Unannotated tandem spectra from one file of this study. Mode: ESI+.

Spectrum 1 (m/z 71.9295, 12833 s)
strong (>30%): 42.034 44.050 55.934 56.050 71.929
medium (5-30%): 55.054 55.957 57.056 70.065
weak (<5%): 56.194 57.237

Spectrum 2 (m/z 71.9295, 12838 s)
strong (>30%): 42.034 44.050 55.935 56.050 71.930
medium (5-30%): 53.038 55.053 55.956 57.057 57.103 70.064
weak (<5%): 43.042

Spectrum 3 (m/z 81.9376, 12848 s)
strong (>30%): 53.037 67.041 79.941
medium (5-30%): 49.989 55.934 67.076 79.962
weak (<5%): 55.944

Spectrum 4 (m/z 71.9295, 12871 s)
strong (>30%): 42.034 44.050 55.934 71.929
medium (5-30%): 43.454 44.071 55.054 55.956 56.442 57.057 70.066
weak (<5%): 56.618

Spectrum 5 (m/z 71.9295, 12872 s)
strong (>30%): 42.035 44.050 55.935 71.929
medium (5-30%): 40.463 43.347 56.048 56.964 70.067

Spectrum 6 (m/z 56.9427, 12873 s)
strong (>30%): 55.935
medium (5-30%): 56.942 56.965
weak (<5%): 56.050

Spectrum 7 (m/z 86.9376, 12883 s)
strong (>30%): 69.934 70.942
medium (5-30%): 42.966 53.940 56.057 56.941 71.953 86.938
weak (<5%): 55.934

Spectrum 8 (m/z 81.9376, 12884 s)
strong (>30%): 54.948
medium (5-30%): 68.108

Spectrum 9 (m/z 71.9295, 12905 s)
strong (>30%): 42.034 44.050 55.054 55.934 71.930
medium (5-30%): 55.957 56.050 57.057 58.067 70.064
weak (<5%): 44.212

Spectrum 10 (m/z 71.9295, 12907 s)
strong (>30%): 42.034 44.050 55.935 71.929
medium (5-30%): 57.057 70.065

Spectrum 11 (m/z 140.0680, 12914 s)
strong (>30%): 54.947
medium (5-30%): 51.940 53.000 57.936 67.935 68.943 81.937 83.935 96.078 98.936 121.954
weak (<5%): 53.940 69.032 95.972

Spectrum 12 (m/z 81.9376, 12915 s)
strong (>30%): 51.986 53.939 55.054 65.040
medium (5-30%): 52.000 54.041 54.945 55.081 55.934 55.942 81.938

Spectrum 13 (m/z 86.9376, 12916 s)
strong (>30%): 69.935 70.943
medium (5-30%): 53.939 56.941 57.934
weak (<5%): 55.935

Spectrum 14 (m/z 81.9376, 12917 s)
strong (>30%): 41.040 55.056 55.935
weak (<5%): 55.965

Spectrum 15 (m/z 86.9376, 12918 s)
strong (>30%): 69.934 70.942
medium (5-30%): 53.939 55.935 56.943 57.932 58.940

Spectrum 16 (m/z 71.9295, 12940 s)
strong (>30%): 44.050 55.934 56.050 71.929
medium (5-30%): 41.038 42.034 55.957 57.057
weak (<5%): 44.013 44.156 45.169 66.665

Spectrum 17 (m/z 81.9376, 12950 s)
strong (>30%): 54.041 54.947 55.933 65.039 80.055

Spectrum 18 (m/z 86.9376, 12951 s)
strong (>30%): 69.935 70.943
medium (5-30%): 42.966 43.020 44.049 53.939 55.935 56.941
weak (<5%): 58.938 86.938

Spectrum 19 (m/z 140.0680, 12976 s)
strong (>30%): 54.947 83.930 96.077
medium (5-30%): 57.935 67.936 72.957 95.972 98.937 121.953 122.950
weak (<5%): 55.935 70.063 81.056 94.940 95.078 98.960

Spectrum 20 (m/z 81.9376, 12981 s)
strong (>30%): 41.038 53.939 55.934 65.037

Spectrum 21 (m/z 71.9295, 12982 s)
strong (>30%): 42.034 44.051 55.935 55.957 71.930
medium (5-30%): 44.074 57.057
weak (<5%): 44.459 70.066

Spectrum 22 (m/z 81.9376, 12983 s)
strong (>30%): 40.987 41.037

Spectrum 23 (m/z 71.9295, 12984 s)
strong (>30%): 44.050 56.050 71.929
medium (5-30%): 42.034 55.054 55.935 57.057 70.063

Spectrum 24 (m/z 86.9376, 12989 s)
strong (>30%): 69.935
medium (5-30%): 43.054 44.059 53.939 58.939 70.941

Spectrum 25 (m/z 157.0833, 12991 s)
strong (>30%): 52.948 72.986 83.930 84.939 96.936 98.974 110.944 114.968 120.953 140.908
medium (5-30%): 51.938 70.939 94.940 138.951 152.173
weak (<5%): 84.975 115.000

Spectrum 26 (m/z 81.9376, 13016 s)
strong (>30%): 41.040 53.038 54.035 55.935 78.943

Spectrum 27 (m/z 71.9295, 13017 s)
strong (>30%): 42.034 44.050 55.935 71.930
medium (5-30%): 43.056 45.034 56.049 70.065
weak (<5%): 54.034

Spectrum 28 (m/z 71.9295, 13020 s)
strong (>30%): 42.033 44.049 55.935 56.050 57.058 71.929
medium (5-30%): 43.054 43.951 55.957
weak (<5%): 55.053 70.067

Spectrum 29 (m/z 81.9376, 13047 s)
strong (>30%): 40.988 41.039 54.947 62.981 67.043 81.935
medium (5-30%): 55.933 62.997 80.055
weak (<5%): 41.015

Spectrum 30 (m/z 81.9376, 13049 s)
strong (>30%): 54.948 67.041 79.054 79.942

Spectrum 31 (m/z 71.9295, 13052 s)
strong (>30%): 42.034 44.049 55.934 57.056 71.931
medium (5-30%): 55.056 55.956 56.049 56.164 56.500 70.065
weak (<5%): 57.400

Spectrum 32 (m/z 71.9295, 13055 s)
strong (>30%): 42.034 44.050 55.935 56.049 57.058 71.929
medium (5-30%): 54.034 55.053 55.958 70.064
weak (<5%): 44.075

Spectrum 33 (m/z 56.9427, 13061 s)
strong (>30%): 56.942
medium (5-30%): 42.034

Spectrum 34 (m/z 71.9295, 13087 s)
strong (>30%): 42.034 44.050 55.934 55.958 71.928
medium (5-30%): 40.209 44.334 55.054 56.276
weak (<5%): 44.243 44.343 70.064

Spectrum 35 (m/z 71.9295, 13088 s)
strong (>30%): 42.034 44.050 55.935 71.929
medium (5-30%): 55.054 56.049 57.057 70.065
weak (<5%): 41.038

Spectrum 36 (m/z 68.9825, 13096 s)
strong (>30%): 40.370 42.035 52.939 55.934
medium (5-30%): 65.866

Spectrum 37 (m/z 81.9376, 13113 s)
strong (>30%): 42.035 54.033
medium (5-30%): 41.029 49.986
weak (<5%): 54.058

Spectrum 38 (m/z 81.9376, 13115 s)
strong (>30%): 65.941 67.042 79.942

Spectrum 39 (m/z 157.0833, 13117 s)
strong (>30%): 52.948 55.017 56.058 83.931 87.943 102.041 110.975 116.973
medium (5-30%): 55.053 56.080 72.936 72.986 92.967

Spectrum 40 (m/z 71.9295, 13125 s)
strong (>30%): 44.050 55.935 71.929
medium (5-30%): 41.039 43.019 43.056 55.054 55.956 56.050 57.058 70.065

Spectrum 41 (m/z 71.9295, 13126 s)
strong (>30%): 42.034 44.050 55.935 57.058 71.930
medium (5-30%): 53.037 55.054 55.955 56.050 70.064
weak (<5%): 44.424 57.084

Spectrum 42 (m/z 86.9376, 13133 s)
strong (>30%): 69.934 70.942
medium (5-30%): 40.970 41.038 56.941 58.939
weak (<5%): 42.965 70.965

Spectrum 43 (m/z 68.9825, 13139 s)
strong (>30%): 41.039 42.034 55.934 62.484
medium (5-30%): 42.058 65.965
weak (<5%): 62.518

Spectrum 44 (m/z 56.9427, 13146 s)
strong (>30%): 55.935
medium (5-30%): 56.943 56.965

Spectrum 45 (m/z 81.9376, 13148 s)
strong (>30%): 47.485 67.041 67.451

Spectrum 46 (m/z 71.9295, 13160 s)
strong (>30%): 44.050 55.934 56.050 71.930
medium (5-30%): 42.033 57.057

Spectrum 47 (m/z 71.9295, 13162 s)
strong (>30%): 42.034 44.050 55.935 55.956 57.057 70.065 71.929
medium (5-30%): 43.454 55.053 56.049 57.355
weak (<5%): 42.889 44.072

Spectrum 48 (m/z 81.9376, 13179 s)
strong (>30%): 55.053
medium (5-30%): 43.040

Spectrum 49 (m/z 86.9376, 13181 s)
strong (>30%): 42.967 69.933 70.941 86.937
medium (5-30%): 43.019 44.050 44.990 53.939 55.933 57.068 57.933 71.072
weak (<5%): 57.056

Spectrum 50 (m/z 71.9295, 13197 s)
strong (>30%): 42.035 44.049 55.934 71.929
medium (5-30%): 55.040 55.054 56.049 57.058 70.064
weak (<5%): 44.380

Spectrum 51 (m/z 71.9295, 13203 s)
strong (>30%): 42.034 44.050 55.055 55.934 71.929
medium (5-30%): 55.956 56.049 57.492 70.065

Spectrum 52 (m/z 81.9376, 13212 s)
strong (>30%): 49.987 54.042 61.484 80.325

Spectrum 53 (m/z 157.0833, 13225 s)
strong (>30%): 51.941 55.056 56.942 72.987 83.928 96.937 127.864 138.969
medium (5-30%): 70.055 70.980 82.944 87.942 92.967 95.058 113.055 120.952 138.921

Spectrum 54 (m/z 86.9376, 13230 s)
strong (>30%): 56.943 69.934 70.942
medium (5-30%): 42.042 43.017 45.032 53.940

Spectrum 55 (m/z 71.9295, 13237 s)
strong (>30%): 42.034 44.050 55.054 55.935 57.058 71.929
medium (5-30%): 55.956 70.066
weak (<5%): 44.073

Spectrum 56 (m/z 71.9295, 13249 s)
strong (>30%): 42.035 44.050 56.050 57.058 70.065 71.930
medium (5-30%): 55.054 55.935
weak (<5%): 40.134

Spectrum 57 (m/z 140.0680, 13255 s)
strong (>30%): 54.947 83.932 95.974
medium (5-30%): 51.940 70.942 96.078 97.064 98.960 121.950
weak (<5%): 53.001

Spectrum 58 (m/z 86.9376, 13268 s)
strong (>30%): 69.934 70.943
medium (5-30%): 42.965 44.050 56.940 86.937

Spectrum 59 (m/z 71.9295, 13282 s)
strong (>30%): 42.035 44.050 55.935 56.050 57.058 70.066 71.929
medium (5-30%): 44.476 55.056 55.958 56.335

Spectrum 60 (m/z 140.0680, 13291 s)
strong (>30%): 54.947 83.930 96.078
medium (5-30%): 57.934 60.988 67.932 70.940 94.943 95.972 98.934 98.962 121.955
weak (<5%): 81.041

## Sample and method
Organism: Homo sapiens
MS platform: 6545 Q-TOF LC/MS
Data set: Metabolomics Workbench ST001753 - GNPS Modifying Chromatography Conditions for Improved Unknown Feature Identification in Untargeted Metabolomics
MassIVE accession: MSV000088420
